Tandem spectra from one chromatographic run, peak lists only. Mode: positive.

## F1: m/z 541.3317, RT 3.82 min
{"peak_list": [[89.059, 99.9], [102.068, 14.6], [133.085, 100.0], [144.078, 24.2], [166.090, 29.2], [177.112, 45.0], [199.124, 18.9], [215.128, 57.5], [221.140, 18.4], [523.310, 18.0]]}

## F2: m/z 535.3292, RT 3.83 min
{"peak_list": [[80.056, 14.0], [87.045, 28.7], [89.059, 70.1], [124.079, 32.7], [133.085, 100.0], [155.099, 27.9], [177.112, 52.4], [199.123, 13.3], [221.140, 32.5], [533.270, 14.1]]}

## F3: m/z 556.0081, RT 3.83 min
{"peak_list": [[89.060, 85.9], [124.080, 22.2], [133.085, 100.0], [155.098, 22.8], [166.092, 36.6], [177.112, 49.4], [188.101, 23.1], [199.129, 23.1], [215.122, 22.0], [221.139, 33.4]]}

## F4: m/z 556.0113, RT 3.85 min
{"peak_list": [[89.059, 100.0], [133.086, 95.7], [155.098, 28.3], [166.090, 28.1], [177.113, 80.1], [188.100, 27.9], [199.126, 45.9], [215.126, 39.0], [221.138, 35.6], [265.164, 28.3]]}

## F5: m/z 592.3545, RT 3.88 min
{"peak_list": [[89.058, 49.1], [102.067, 14.5], [133.085, 100.0], [144.078, 55.7], [166.095, 19.0], [175.098, 18.8], [177.113, 83.9], [188.101, 16.3], [221.133, 21.0], [232.133, 15.2]]}

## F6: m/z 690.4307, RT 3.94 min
{"peak_list": [[89.060, 59.1], [133.084, 28.8], [177.111, 14.4], [215.128, 100.0], [216.133, 24.5], [259.163, 15.0], [303.184, 21.9], [347.208, 31.7], [655.402, 21.9], [690.426, 91.5]]}

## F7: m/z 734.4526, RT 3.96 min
{"peak_list": [[125.097, 14.0], [133.086, 18.4], [175.097, 7.9], [215.128, 100.0], [221.140, 10.5], [259.145, 8.3], [303.181, 12.0], [551.310, 6.5], [717.428, 19.2], [734.456, 77.2]]}

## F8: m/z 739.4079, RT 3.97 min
{"peak_list": [[177.113, 1.8], [215.129, 2.6], [221.134, 2.3], [287.187, 2.0], [551.300, 2.2], [675.553, 1.6], [735.450, 2.5], [736.475, 3.0], [737.420, 1.6], [739.411, 100.0]]}

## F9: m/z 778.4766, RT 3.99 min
{"peak_list": [[125.088, 12.1], [133.084, 41.6], [177.110, 20.4], [215.126, 100.0], [216.131, 33.0], [254.154, 16.1], [259.154, 27.9], [303.179, 24.1], [347.205, 16.1], [778.485, 84.5]]}

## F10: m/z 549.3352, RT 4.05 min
{"peak_list": [[80.053, 11.5], [89.059, 66.2], [133.085, 68.2], [166.088, 35.1], [177.117, 14.8], [199.124, 20.5], [210.121, 17.4], [221.142, 12.4], [520.289, 12.4], [547.314, 100.0]]}

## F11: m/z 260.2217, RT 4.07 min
{"peak_list": [[109.098, 5.4], [120.070, 5.9], [123.123, 5.4], [153.958, 4.8], [183.143, 6.4], [183.173, 36.5], [201.203, 4.8], [207.172, 7.1], [214.220, 22.3], [260.220, 100.0]]}

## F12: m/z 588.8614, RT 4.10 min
{"peak_list": [[89.059, 80.1], [102.067, 50.7], [103.041, 36.0], [124.083, 39.5], [133.085, 100.0], [155.097, 32.5], [177.112, 66.1], [199.134, 25.9], [221.135, 33.6], [250.828, 23.4]]}

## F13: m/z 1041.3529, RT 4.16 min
{"peak_list": [[106.028, 22.9], [229.059, 7.5], [460.116, 5.0], [688.165, 6.9], [689.165, 4.7], [811.201, 100.0], [812.058, 3.1], [812.209, 45.0], [813.211, 13.0]]}

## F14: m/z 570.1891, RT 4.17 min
{"peak_list": [[78.036, 4.9], [106.028, 43.5], [107.030, 4.3], [124.039, 57.6], [125.044, 9.2], [259.951, 4.6], [287.168, 4.3], [406.056, 6.8], [406.102, 100.0], [407.107, 8.6]]}

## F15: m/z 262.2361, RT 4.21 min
{"peak_list": [[100.066, 5.6], [118.084, 10.2], [122.081, 5.3], [145.102, 6.9], [154.980, 4.6], [214.213, 8.7], [215.222, 6.2], [244.233, 5.5], [259.129, 7.3], [262.237, 100.0]]}

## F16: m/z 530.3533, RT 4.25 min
{"peak_list": [[89.061, 8.4], [133.086, 16.8], [143.106, 100.0], [144.111, 8.9], [177.108, 6.3], [297.131, 6.4], [363.238, 7.5], [513.331, 25.3], [514.351, 7.5], [530.357, 63.4]]}

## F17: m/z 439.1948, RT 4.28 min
{"peak_list": [[129.100, 5.0], [183.094, 4.5], [228.217, 5.4], [317.136, 5.0], [319.149, 14.2], [331.057, 5.6], [377.155, 5.2], [379.175, 12.9], [437.176, 10.2], [439.194, 100.0]]}

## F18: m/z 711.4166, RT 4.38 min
{"peak_list": [[90.975, 7.3], [124.079, 7.9], [126.094, 7.1], [164.108, 9.2], [184.127, 7.1], [375.133, 7.1], [486.489, 10.0], [672.337, 7.1], [699.946, 7.7], [711.410, 100.0]]}

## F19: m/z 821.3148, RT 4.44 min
{"peak_list": [[98.981, 9.5], [215.032, 18.2], [237.075, 15.6], [421.186, 9.5], [591.633, 9.0], [759.589, 9.5], [774.732, 10.5], [785.954, 9.2], [818.483, 9.7], [821.316, 100.0]]}

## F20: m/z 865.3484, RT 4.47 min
{"peak_list": [[129.050, 11.1], [188.102, 12.3], [221.139, 23.4], [237.078, 11.1], [383.188, 11.1], [501.006, 12.0], [505.596, 9.9], [661.468, 9.9], [779.532, 10.5], [865.336, 100.0]]}

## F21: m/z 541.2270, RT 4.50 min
{"peak_list": [[102.068, 19.7], [133.084, 29.1], [177.109, 16.6], [217.124, 14.2], [219.134, 15.9], [361.163, 19.4], [448.997, 18.0], [481.202, 17.7], [539.230, 15.6], [541.221, 100.0]]}

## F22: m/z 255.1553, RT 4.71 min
{"peak_list": [[97.058, 8.6], [100.985, 8.6], [121.093, 9.8], [149.132, 6.3], [184.923, 5.5], [239.148, 10.9], [240.288, 6.3], [245.146, 8.4], [255.158, 100.0]]}

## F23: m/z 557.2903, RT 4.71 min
{"peak_list": [[133.090, 7.4], [206.096, 7.9], [258.195, 7.4], [392.015, 7.9], [405.234, 7.9], [417.085, 8.3], [420.111, 7.7], [555.241, 15.6], [555.285, 8.3], [557.291, 100.0]]}

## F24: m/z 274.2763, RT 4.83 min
{"peak_list": [[83.953, 5.6], [100.076, 6.1], [107.087, 6.9], [129.075, 12.4], [220.201, 12.7], [229.202, 6.9], [235.136, 14.0], [256.262, 11.9], [257.262, 5.8], [274.272, 100.0]]}

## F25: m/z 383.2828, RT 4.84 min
{"peak_list": [[171.138, 100.0], [172.140, 16.5], [365.257, 11.7]]}

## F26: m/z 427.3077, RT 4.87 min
{"peak_list": [[171.138, 100.0], [172.142, 11.2], [409.281, 12.7]]}

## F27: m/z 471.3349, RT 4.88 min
{"peak_list": [[133.086, 3.2], [171.137, 100.0], [172.141, 10.1], [453.306, 15.2], [454.311, 3.5]]}

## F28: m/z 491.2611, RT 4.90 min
{"peak_list": [[186.137, 5.9], [189.124, 6.4], [310.180, 6.7], [313.227, 11.4], [357.192, 9.7], [393.190, 5.4], [395.230, 6.4], [489.212, 6.9], [489.267, 80.3], [491.268, 100.0]]}

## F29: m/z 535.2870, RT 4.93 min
{"peak_list": [[171.136, 8.3], [357.264, 4.5], [439.129, 3.7], [439.273, 5.9], [457.248, 4.0], [460.290, 3.7], [479.237, 4.5], [532.812, 4.4], [533.294, 100.0], [535.288, 78.4]]}

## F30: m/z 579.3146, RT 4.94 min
{"peak_list": [[86.098, 5.8], [145.047, 5.7], [171.137, 13.9], [200.152, 5.2], [483.293, 10.9], [484.296, 5.5], [501.310, 6.1], [559.281, 5.4], [577.318, 75.2], [579.311, 100.0]]}

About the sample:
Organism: Homo sapiens
Acquired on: maXis
Preparation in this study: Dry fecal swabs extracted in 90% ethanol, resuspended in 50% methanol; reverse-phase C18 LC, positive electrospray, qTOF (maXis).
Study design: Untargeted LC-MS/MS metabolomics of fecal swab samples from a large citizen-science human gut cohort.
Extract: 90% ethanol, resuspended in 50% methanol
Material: feces
Clinical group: unhealthy (not otherwise specified)
Study: AmericanGut3K dataset
